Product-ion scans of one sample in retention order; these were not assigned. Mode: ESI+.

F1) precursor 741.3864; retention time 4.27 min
120.0811=1, 123.0436=1, 132.0972=1, 133.0849=1, 149.0608=1, 177.0524=1, 203.0992=1, 204.0822=1, 229.1538=1, 233.1611=1, 370.0753=1, 469.1925=1, 584.1110=1, 741.3876=100

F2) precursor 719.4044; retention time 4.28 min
111.0422=13, 120.0821=12, 133.0847=45, 136.0745=11, 155.0690=37, 173.0811=15, 173.1284=38, 177.1090=30, 182.0829=12, 199.0945=13, 201.1228=37, 215.1390=11, 217.1113=10, 227.1698=11, 229.1170=17, 242.1487=19, 279.1311=39, 314.2040=25, 331.2354=14, 389.1777=10, 442.2643=14, 717.3642=100

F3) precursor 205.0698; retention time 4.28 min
92.0490=6, 94.0645=8, 106.0648=51, 107.0721=59, 108.0800=26, 109.0809=5, 122.0589=15, 123.0668=8, 136.0749=100, 137.0154=8, 137.0791=7, 166.0190=39, 167.0224=6, 190.0441=5

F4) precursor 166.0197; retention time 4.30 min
105.0455=6, 107.0346=5, 108.0435=5, 110.0018=4, 111.0138=5, 115.0551=5, 116.0599=8, 117.0560=4, 133.0389=12, 134.0468=47, 135.0483=5, 137.0158=63, 137.9992=9, 138.0218=12, 139.0123=6, 166.0182=100

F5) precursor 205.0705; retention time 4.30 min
94.0645=6, 106.0645=52, 107.0718=67, 108.0784=43, 122.0594=18, 123.0671=8, 136.0752=100, 137.0169=8, 137.0784=7, 166.0184=50, 190.0481=9

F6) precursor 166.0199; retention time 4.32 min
94.0540=4, 105.0458=4, 106.0282=4, 108.0443=9, 111.0129=4, 115.0535=20, 116.0616=6, 133.0380=8, 134.0466=48, 135.0520=6, 137.0164=67, 138.0025=7, 138.0216=18, 139.0104=4, 140.0244=3, 148.0085=5, 166.0186=100

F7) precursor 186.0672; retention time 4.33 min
106.0647=15, 107.0724=17, 108.0799=10, 134.0469=14, 136.0755=26, 137.0163=21, 138.0227=6, 166.0196=100, 167.0217=8, 168.0154=4

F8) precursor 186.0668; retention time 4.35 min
106.0646=15, 107.0723=17, 108.0798=10, 122.0594=4, 134.0466=13, 136.0751=26, 137.0164=23, 138.0224=6, 166.0192=100, 167.0211=8, 168.0150=4

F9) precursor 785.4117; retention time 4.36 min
116.0689=1, 133.0846=1, 229.1565=1, 785.4128=100

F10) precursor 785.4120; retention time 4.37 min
133.0833=1, 136.0735=1, 155.0825=1, 156.0744=1, 180.0972=1, 215.1362=1, 785.4119=100

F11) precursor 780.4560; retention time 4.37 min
99.0446=17, 111.0434=17, 125.0578=12, 131.0670=13, 133.0852=100, 151.0966=10, 155.0695=59, 171.0641=12, 173.0777=11, 177.1108=51, 199.0950=15, 217.1068=21, 221.1344=21, 243.1209=23, 261.1298=12, 265.1615=13, 287.1481=14, 288.1469=10, 393.2115=10, 763.4301=39, 764.4341=16, 780.4589=29

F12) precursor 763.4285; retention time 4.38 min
99.0415=15, 116.0674=18, 120.0796=22, 129.0560=16, 133.0856=86, 136.0733=15, 155.0695=32, 156.0741=21, 159.0903=16, 177.1097=41, 199.0998=20, 204.0813=15, 213.1251=16, 216.0943=15, 233.1650=14, 303.1422=19, 316.1329=17, 359.1693=18, 383.1886=13, 488.2485=18, 608.1306=21, 761.3961=100

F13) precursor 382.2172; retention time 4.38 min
111.0436=13, 124.0757=17, 133.0860=21, 144.0768=14, 145.0142=12, 149.0569=10, 150.0902=15, 155.0699=10, 159.0940=8, 166.0879=13, 177.1062=8, 180.1004=100, 181.1049=18, 183.0729=10, 191.0850=8, 196.0820=10, 220.1338=14, 233.0668=10, 237.1603=9, 240.1085=10, 277.0921=18, 303.1693=12

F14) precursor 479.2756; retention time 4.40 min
111.0434=96, 113.0584=35, 120.0805=84, 129.1003=38, 130.0499=36, 130.0633=38, 133.0629=36, 133.0849=96, 136.0744=45, 137.0574=49, 151.0962=46, 155.0690=85, 159.0925=58, 165.0981=35, 166.0829=40, 177.1079=51, 180.1003=100, 199.0976=41, 243.1233=47, 249.1200=39, 272.1716=34, 287.1461=43

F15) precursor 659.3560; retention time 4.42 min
120.0798=14, 129.1012=14, 131.0801=12, 147.0761=22, 157.0602=39, 175.0700=36, 185.0921=12, 215.1370=14, 226.1536=42, 228.0969=52, 229.1530=100, 230.1575=16, 246.1071=29, 250.1209=11, 268.1284=14, 286.1405=13, 313.1874=14, 315.1299=17, 325.2233=14, 333.1363=20, 376.2227=13, 493.2911=14

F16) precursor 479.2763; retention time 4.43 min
120.0799=100, 129.1007=53, 133.0858=52, 136.0731=55, 155.0685=43, 159.0910=59, 162.0926=66, 166.0883=42, 177.1103=50, 180.1001=71, 187.0861=42, 187.1410=42, 195.1228=38, 225.1010=33, 251.1023=40, 253.0999=33, 269.1400=84, 270.1266=59, 287.1507=39, 303.1704=33, 335.1436=31, 358.1494=40

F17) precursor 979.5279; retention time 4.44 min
128.0711=1, 133.0845=2, 156.0729=1, 177.1114=1, 191.0896=1, 199.0958=1, 204.0827=2, 213.1219=1, 219.1241=1, 229.1533=2, 243.1166=1, 258.0633=1, 287.1524=2, 331.1732=2, 334.1745=1, 393.1155=1, 445.1565=1, 477.2070=1, 516.2308=1, 547.2260=1, 702.2247=1, 979.5298=100

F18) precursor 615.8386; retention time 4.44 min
120.0800=25, 131.0824=33, 136.0763=17, 157.0970=17, 159.0756=48, 167.0834=14, 171.1118=19, 185.0917=15, 199.1095=17, 215.1349=15, 226.1547=48, 229.1547=100, 230.1526=17, 268.1245=23, 286.1414=19, 304.1667=15, 376.2221=23, 471.2641=15, 472.2906=18, 493.2887=19, 493.7806=14, 495.2915=15

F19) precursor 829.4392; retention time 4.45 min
127.0414=1, 130.0845=1, 133.0849=1, 175.0951=1, 177.1115=1, 187.1082=1, 227.1732=1, 277.1171=1, 287.1400=1, 399.2195=1, 498.2597=1, 808.4661=1, 825.4777=1, 829.4404=100

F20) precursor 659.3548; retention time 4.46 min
120.0795=36, 155.0809=17, 157.0594=23, 159.0769=19, 180.1003=16, 187.1093=15, 189.0847=15, 201.1243=16, 215.1389=21, 217.0787=15, 226.1558=36, 228.0991=40, 229.1522=100, 230.1085=20, 242.1158=16, 246.1075=28, 294.1475=16, 300.1505=16, 305.1509=15, 315.1288=21, 325.2175=16, 511.2934=15

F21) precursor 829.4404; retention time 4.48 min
133.0889=1, 134.0862=1, 149.0582=1, 159.0909=1, 166.0856=1, 180.0981=2, 187.1436=1, 247.1087=1, 271.0533=1, 283.0965=1, 300.1598=1, 303.1692=2, 340.1898=1, 341.2162=1, 353.1484=1, 399.2186=1, 405.1892=1, 440.2251=1, 473.2443=1, 540.3663=1, 825.4854=1, 829.4398=100

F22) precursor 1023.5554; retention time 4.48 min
133.0836=1, 134.0897=1, 138.0608=1, 177.1111=3, 180.1020=1, 199.0945=1, 213.1221=1, 219.1227=1, 243.1225=2, 247.0693=1, 285.1233=1, 287.1459=1, 288.1499=1, 331.1702=2, 332.1722=1, 457.2351=1, 590.2054=1, 630.2690=1, 1002.5773=1, 1004.5728=1, 1019.6133=1, 1023.5565=100

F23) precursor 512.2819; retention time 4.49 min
123.0441=28, 131.0672=28, 133.0854=48, 137.0603=30, 155.0698=41, 173.0770=37, 180.1001=41, 195.1216=36, 201.1215=47, 202.1272=28, 217.1064=39, 229.1538=65, 261.1324=69, 280.1799=34, 287.1480=26, 305.1566=46, 349.1812=100, 393.2090=48, 415.1903=26, 437.2324=62, 459.2188=29, 481.2659=36

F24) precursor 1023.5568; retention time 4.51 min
111.0462=1, 133.0854=3, 134.0888=2, 155.0694=2, 177.1130=3, 180.1011=1, 182.0821=1, 217.1076=1, 243.1237=1, 287.1523=3, 288.1525=1, 303.1716=1, 331.1830=1, 332.1699=1, 375.2110=1, 376.2121=1, 388.1822=1, 412.2068=1, 759.3717=1, 1003.5706=1, 1020.6133=1, 1023.5576=100

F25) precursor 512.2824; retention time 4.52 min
120.0796=72, 133.0852=64, 136.0726=37, 155.0715=33, 173.0778=41, 173.1285=31, 180.1017=41, 185.1613=32, 197.1291=31, 199.0945=48, 215.1412=72, 217.1010=78, 229.1540=38, 261.1284=42, 305.1578=63, 349.1817=100, 393.2111=82, 394.2121=32, 430.3364=85, 437.2369=56, 481.2617=33, 510.2941=35

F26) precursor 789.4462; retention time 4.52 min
126.0535=6, 133.0873=7, 166.0866=6, 180.1017=12, 190.0880=5, 213.1218=6, 215.1444=7, 221.1309=5, 228.1365=6, 229.1503=8, 244.1649=5, 274.1220=5, 304.1619=6, 342.1514=5, 348.1444=5, 358.1769=5, 541.2219=7, 542.2899=5, 785.4072=7, 786.4067=7, 787.4251=6, 789.4448=100

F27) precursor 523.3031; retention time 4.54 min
95.0498=16, 111.0438=51, 113.0593=20, 131.0705=16, 133.0851=100, 134.0893=15, 137.0582=19, 155.0703=50, 159.0879=15, 177.1117=33, 195.1242=18, 199.0959=34, 199.1798=66, 227.1747=38, 239.1489=17, 243.1229=18, 283.1724=17, 287.1513=27, 331.1728=25, 520.2658=18, 520.7700=31, 521.2620=16

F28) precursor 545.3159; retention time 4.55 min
111.0440=14, 120.0799=8, 133.0855=43, 155.0684=10, 159.0901=8, 177.1105=21, 180.1014=12, 199.0970=10, 229.1558=7, 233.0675=9, 243.1235=7, 277.0923=8, 279.1355=12, 287.1458=15, 331.1739=9, 349.1834=7, 520.2592=11, 520.7673=8, 542.2764=79, 542.7792=100, 543.2806=19, 543.7857=12

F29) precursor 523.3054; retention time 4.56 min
109.0649=14, 111.0433=41, 113.0594=13, 120.0810=15, 131.0706=13, 133.0855=100, 137.0599=27, 139.0733=12, 151.0960=11, 155.0694=36, 175.0954=12, 177.1124=35, 180.1011=17, 182.0812=10, 195.1207=13, 199.0956=27, 199.1810=17, 200.0981=11, 201.1113=11, 227.1764=17, 243.1239=29, 287.1520=22

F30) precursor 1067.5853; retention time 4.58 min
99.0436=1, 133.0878=4, 177.1117=2, 178.1189=1, 221.1323=1, 225.1169=1, 229.1545=3, 243.1278=1, 245.1333=1, 277.1010=1, 286.1569=1, 287.1441=1, 304.1656=1, 331.1747=1, 333.1827=1, 375.2042=1, 376.2010=1, 475.2834=1, 565.1744=1, 590.1526=1, 1046.5994=1, 1067.5869=100

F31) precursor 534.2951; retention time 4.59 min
111.0445=36, 120.0797=79, 133.0858=100, 143.1198=32, 156.0793=37, 159.0919=63, 162.1104=38, 173.0793=36, 177.1119=44, 180.1019=62, 199.0916=44, 215.1345=30, 217.1059=60, 230.1627=38, 261.1326=77, 305.1572=57, 349.1876=66, 393.2080=96, 394.2152=35, 409.1157=29, 437.2373=92, 481.2678=35

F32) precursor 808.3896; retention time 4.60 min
141.1020=19, 169.0972=73, 229.1551=30, 235.1092=20, 240.1721=23, 263.1026=27, 268.1658=59, 269.1719=17, 279.1347=100, 280.1372=21, 337.1883=8, 360.1551=52, 361.1599=12, 378.2037=12, 383.1921=21, 431.1923=85, 432.1956=30, 433.1955=8, 502.2662=26, 530.2630=63, 531.2665=19, 546.2911=11

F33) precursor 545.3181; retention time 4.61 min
95.0496=13, 111.0437=32, 113.0606=14, 133.0857=100, 137.0602=22, 155.0703=34, 166.0884=16, 175.0957=13, 177.1115=64, 195.1223=20, 199.0973=25, 201.1244=17, 221.1387=14, 229.1564=16, 239.1502=21, 243.1226=27, 258.1119=15, 287.1490=28, 331.1761=13, 542.2797=42, 542.7806=37, 543.2795=15

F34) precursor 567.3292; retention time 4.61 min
123.0443=15, 127.0384=28, 133.0658=32, 133.0850=48, 135.0449=16, 139.0373=26, 155.0715=17, 163.0403=22, 177.1126=17, 180.1009=14, 243.1225=15, 247.0596=31, 271.0589=21, 287.1508=12, 289.0693=13, 305.1571=12, 375.1991=12, 542.7812=12, 564.2911=93, 564.7917=100, 565.2955=42, 565.7919=12

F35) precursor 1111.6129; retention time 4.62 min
111.0450=1, 133.0850=3, 134.0899=1, 155.0694=1, 157.0856=1, 177.1128=5, 197.0816=1, 199.0945=1, 202.1196=1, 221.1394=1, 225.1147=1, 229.1570=1, 270.1461=1, 287.1490=1, 288.1538=1, 333.1876=1, 375.2077=2, 419.2322=1, 1090.6394=1, 1107.6542=1, 1109.6500=1, 1111.6133=100

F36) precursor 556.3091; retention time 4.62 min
111.0434=25, 129.1000=25, 133.0861=100, 137.0584=38, 155.0696=63, 173.0786=28, 175.0984=35, 177.1109=52, 180.1010=70, 195.1222=20, 199.0964=38, 217.1035=47, 243.1237=29, 261.1293=71, 287.1491=25, 305.1570=71, 331.1732=24, 349.1803=66, 393.2112=95, 437.2341=58, 481.2623=34, 547.2812=20

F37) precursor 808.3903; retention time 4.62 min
141.1015=11, 169.0970=86, 170.1012=15, 229.1529=29, 235.1081=22, 240.1704=32, 263.1002=13, 268.1660=69, 269.1694=10, 279.1347=100, 280.1373=18, 337.1920=10, 360.1551=47, 361.1608=17, 383.1903=19, 431.1926=86, 432.1946=30, 502.2665=26, 503.2675=11, 530.2598=61, 531.2644=12, 546.2897=19

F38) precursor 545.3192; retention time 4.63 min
99.0429=12, 111.0440=30, 113.0580=12, 120.0802=12, 131.0691=9, 133.0856=100, 137.0595=24, 155.0702=33, 159.0933=11, 175.0992=10, 177.1121=38, 180.1012=12, 195.1228=12, 199.0965=23, 201.1176=8, 239.1465=13, 243.1229=21, 283.1763=9, 287.1488=9, 331.1737=10, 542.2773=11, 542.7726=12

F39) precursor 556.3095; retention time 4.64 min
111.0434=37, 133.0859=100, 136.0756=20, 137.0596=22, 155.0704=21, 162.1113=18, 173.0784=30, 177.1116=28, 180.1011=52, 195.1219=22, 199.0933=38, 217.1034=38, 239.1492=26, 243.1253=24, 261.1308=59, 305.1586=60, 331.1716=19, 349.1829=54, 350.1877=21, 393.2109=62, 437.2353=64, 481.2632=30

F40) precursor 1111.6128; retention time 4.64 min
133.0856=5, 137.0627=1, 155.0706=1, 175.0949=1, 177.1118=2, 180.1013=1, 199.0961=1, 221.1380=1, 243.1243=1, 244.1235=1, 287.1489=1, 289.1588=1, 303.1671=2, 331.1801=2, 419.2275=1, 420.2283=1, 607.3347=1, 1090.6306=1, 1091.6833=1, 1107.6595=1, 1108.6541=1, 1111.6138=100

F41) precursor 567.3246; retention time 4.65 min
133.0860=41, 139.0403=20, 155.0705=13, 163.0370=10, 177.1109=11, 180.1024=15, 199.0970=9, 200.1410=9, 217.1045=12, 233.0685=10, 243.1241=9, 247.0605=10, 261.1311=16, 287.1483=10, 305.1583=9, 349.1821=10, 393.2119=18, 481.2610=9, 564.2899=86, 564.7946=100, 565.2949=54, 565.7948=12

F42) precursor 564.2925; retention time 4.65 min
127.0381=6, 133.0630=9, 133.0861=13, 139.0411=8, 163.0388=7, 177.1124=6, 180.1017=10, 189.0424=6, 233.0706=6, 247.0609=11, 251.0765=7, 261.1283=6, 271.0585=6, 277.0981=5, 303.1729=6, 305.1562=8, 349.1812=7, 393.2095=11, 437.2313=8, 542.2785=6, 542.7749=5, 564.2919=100

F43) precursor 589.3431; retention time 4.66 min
111.0440=19, 133.0858=98, 137.0578=22, 155.0695=28, 159.0919=16, 177.1122=49, 180.1003=35, 195.1207=20, 199.0947=15, 201.1172=15, 239.1499=17, 243.1239=19, 287.1483=18, 331.1738=16, 349.1844=16, 375.1983=15, 419.2257=18, 437.2356=15, 564.7919=22, 586.3074=82, 586.8065=100, 587.3066=35

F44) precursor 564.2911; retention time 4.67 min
111.0446=10, 127.0390=8, 133.0642=10, 133.0853=42, 136.0748=10, 137.0594=14, 139.0390=7, 155.0702=13, 163.0373=12, 177.1116=15, 180.1028=9, 195.1220=8, 199.0971=13, 221.1369=7, 247.0599=11, 261.1307=16, 271.0598=8, 305.1582=7, 349.1840=12, 437.2429=8, 542.2774=8, 564.2913=100

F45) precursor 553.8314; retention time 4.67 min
120.0804=60, 129.1017=26, 133.0867=100, 136.0760=29, 137.0604=29, 144.0742=30, 155.0711=40, 177.1114=90, 180.0998=52, 195.1205=36, 217.1075=29, 239.1506=26, 261.1281=49, 305.1584=80, 349.1823=72, 393.2087=65, 437.2369=81, 481.2636=63, 503.2368=27, 525.2910=29, 547.2684=28, 551.2436=34

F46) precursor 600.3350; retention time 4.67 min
111.0441=26, 120.0806=23, 132.0790=29, 133.0858=61, 143.1171=75, 159.0921=100, 171.1131=83, 177.1105=40, 261.1307=40, 270.1246=30, 287.1394=96, 288.1377=39, 298.1184=39, 300.1560=45, 304.1668=45, 305.1568=31, 316.1270=29, 349.1849=28, 393.2079=36, 437.2337=39, 481.2599=38, 486.2358=23

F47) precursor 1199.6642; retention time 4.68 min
95.0471=2, 133.0840=5, 137.0572=3, 139.0400=3, 155.0684=2, 175.0914=2, 177.1139=4, 206.0809=2, 227.1169=2, 243.1239=3, 287.1463=5, 303.1652=3, 313.1527=2, 314.1701=2, 331.1818=2, 375.2067=2, 420.2282=2, 427.1086=2, 509.2804=2, 613.2333=2, 824.3964=2, 1199.6669=100

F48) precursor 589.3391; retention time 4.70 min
111.0444=10, 120.0823=8, 133.0859=39, 151.0963=9, 155.0712=12, 177.1120=15, 180.1003=13, 194.0272=84, 195.0300=8, 247.1427=10, 261.1295=8, 277.0955=11, 305.1569=14, 349.1832=9, 393.2124=11, 437.2332=14, 481.2614=11, 564.2895=13, 586.3038=72, 586.8079=100, 587.3079=35, 587.8095=22

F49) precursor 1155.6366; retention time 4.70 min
109.0654=1, 113.0593=1, 131.0708=1, 133.0870=5, 134.0911=1, 177.1096=3, 180.0977=1, 181.1118=1, 221.1351=1, 245.1367=2, 287.1495=1, 288.1590=1, 289.0705=1, 303.1684=1, 309.1870=1, 331.1760=1, 332.1783=1, 375.1966=2, 376.2041=1, 1135.6418=1, 1151.6742=1, 1155.6383=100

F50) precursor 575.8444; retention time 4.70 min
111.0450=38, 113.0595=17, 120.0814=19, 133.0854=100, 155.0714=21, 177.1115=31, 180.1028=20, 195.1223=22, 199.0937=28, 217.1051=32, 239.1499=27, 243.1243=17, 261.1330=46, 263.1367=23, 287.1464=22, 305.1570=58, 349.1835=54, 393.2095=57, 437.2368=67, 481.2606=40, 521.2563=17, 565.2819=16

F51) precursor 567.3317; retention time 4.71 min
95.0487=8, 99.0428=9, 111.0434=24, 113.0602=14, 131.0703=11, 133.0854=100, 134.0887=12, 137.0604=18, 151.0960=9, 155.0699=23, 175.0974=8, 177.1130=34, 180.1014=13, 195.1231=11, 199.0972=13, 239.1480=10, 243.1234=14, 283.1719=9, 287.1494=17, 305.1577=8, 331.1732=10, 375.2020=11

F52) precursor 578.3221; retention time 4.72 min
120.0800=24, 133.0859=93, 167.0854=42, 173.0791=26, 177.1117=47, 199.0948=26, 217.1048=65, 239.1512=24, 243.1212=32, 261.1301=72, 262.1365=24, 263.1402=34, 287.1490=32, 305.1553=63, 349.1829=85, 350.1765=23, 375.2052=26, 393.2073=92, 394.2105=33, 437.2354=100, 481.2602=69, 525.2853=36

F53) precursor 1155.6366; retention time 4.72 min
133.0854=4, 134.0906=2, 163.0393=1, 177.1121=3, 199.0963=1, 204.0852=1, 229.1524=1, 239.1489=1, 244.1326=1, 263.1372=1, 287.1526=2, 303.1708=4, 331.1729=1, 371.2308=1, 375.2073=1, 376.1997=2, 377.2143=1, 419.2267=2, 461.3724=1, 1134.6660=2, 1152.6844=1, 1155.6395=100

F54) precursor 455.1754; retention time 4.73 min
120.0801=6, 136.0753=26, 137.0783=4, 164.0704=59, 165.0742=7, 166.0854=16, 167.0254=6, 180.1013=4, 185.1628=4, 229.1302=4, 270.0701=13, 284.0857=4, 289.1544=5, 298.1421=6, 312.0809=25, 313.0812=7, 329.1843=8, 330.0911=100, 331.0942=21, 332.0923=6, 455.1770=13

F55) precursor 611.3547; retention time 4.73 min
111.0436=16, 133.0859=71, 137.0585=12, 155.0690=13, 175.0956=10, 177.1112=40, 180.1032=10, 239.1489=11, 243.1239=16, 261.1325=11, 283.1768=10, 287.1476=16, 305.1582=12, 331.1764=10, 349.1830=10, 375.2012=13, 393.2123=10, 419.2277=9, 608.3184=63, 608.8191=100, 609.3191=38, 609.8201=13

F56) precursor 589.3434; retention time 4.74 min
95.0489=9, 99.0456=7, 111.0447=19, 113.0596=8, 131.0717=12, 133.0856=100, 137.0592=18, 139.0756=8, 151.0969=7, 155.0697=32, 177.1113=35, 194.0263=34, 195.1219=10, 199.0956=14, 201.1140=8, 239.1478=15, 243.1236=11, 287.1482=11, 331.1747=10, 586.3033=17, 586.8039=33, 587.3082=13

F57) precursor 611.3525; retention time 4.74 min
111.0432=11, 133.0855=56, 137.0597=10, 155.0693=15, 177.1108=21, 180.1023=7, 195.1223=8, 217.1015=10, 243.1236=10, 261.1304=10, 287.1498=9, 305.1554=13, 331.1754=8, 349.1809=8, 375.2011=8, 393.2081=8, 586.3012=8, 586.8063=8, 608.3171=80, 608.8176=100, 609.3207=44, 609.8201=12

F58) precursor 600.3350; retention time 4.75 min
111.0427=39, 133.0853=100, 155.0681=36, 173.0781=22, 177.1110=59, 180.1003=38, 199.0953=28, 217.1042=54, 239.1483=23, 261.1304=70, 287.1486=24, 305.1566=63, 331.1752=22, 349.1816=69, 375.2025=19, 393.2096=71, 394.2136=20, 437.2371=67, 481.2617=61, 525.2879=25, 547.2699=25, 565.2858=23

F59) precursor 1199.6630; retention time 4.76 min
113.0630=1, 133.0864=5, 134.0896=2, 153.0565=1, 155.0732=1, 175.0974=1, 177.1129=2, 201.1082=2, 243.1211=2, 265.1614=2, 287.1469=1, 303.1721=1, 313.1134=1, 313.1675=1, 375.2020=3, 464.2559=1, 1178.6868=1, 1179.6997=2, 1194.7273=1, 1195.7078=1, 1197.6859=1, 1199.6627=100

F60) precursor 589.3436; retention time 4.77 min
95.0493=9, 99.0432=9, 111.0433=15, 131.0689=8, 133.0852=100, 134.0889=11, 137.0597=10, 155.0696=28, 175.0955=9, 177.1119=37, 180.1012=14, 185.1252=9, 194.0267=20, 195.1216=14, 199.0965=16, 239.1478=13, 243.1234=16, 287.1476=16, 327.2014=7, 331.1741=12, 375.2045=10, 586.3044=7

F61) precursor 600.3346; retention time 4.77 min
99.0434=17, 111.0448=36, 120.0808=16, 133.0850=100, 155.0710=21, 177.1110=39, 180.1013=20, 217.1053=27, 239.1477=19, 243.1207=18, 261.1297=49, 287.1512=19, 305.1573=56, 306.1569=14, 349.1833=59, 350.1866=17, 393.2070=63, 437.2339=64, 481.2604=68, 503.2439=14, 525.2869=34, 526.2873=20

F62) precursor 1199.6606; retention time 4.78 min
99.0413=1, 125.0588=1, 131.0672=2, 133.0859=5, 134.0913=1, 138.0587=1, 155.0701=1, 157.0906=1, 177.1122=4, 195.1197=1, 199.0989=1, 243.1155=1, 245.1358=1, 287.1491=1, 331.1719=3, 375.2018=2, 376.2138=1, 1178.7070=1, 1195.7041=2, 1196.6836=1, 1196.7335=1, 1199.6633=100

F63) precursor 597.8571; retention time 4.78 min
111.0438=23, 133.0854=100, 136.0762=22, 137.0595=29, 155.0712=21, 177.1113=43, 180.1015=23, 195.1225=16, 199.0949=18, 217.1028=33, 225.1143=14, 239.1508=19, 243.1195=18, 261.1296=45, 287.1475=15, 305.1566=40, 349.1805=52, 393.2092=50, 437.2353=43, 438.2366=14, 481.2625=36, 525.2900=30

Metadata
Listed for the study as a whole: Homo sapiens, Rattus norvegicus
Acquired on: maXis
Preparation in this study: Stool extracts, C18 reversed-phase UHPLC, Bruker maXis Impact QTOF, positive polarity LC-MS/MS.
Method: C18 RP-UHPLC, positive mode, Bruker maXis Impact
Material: stool
Dataset: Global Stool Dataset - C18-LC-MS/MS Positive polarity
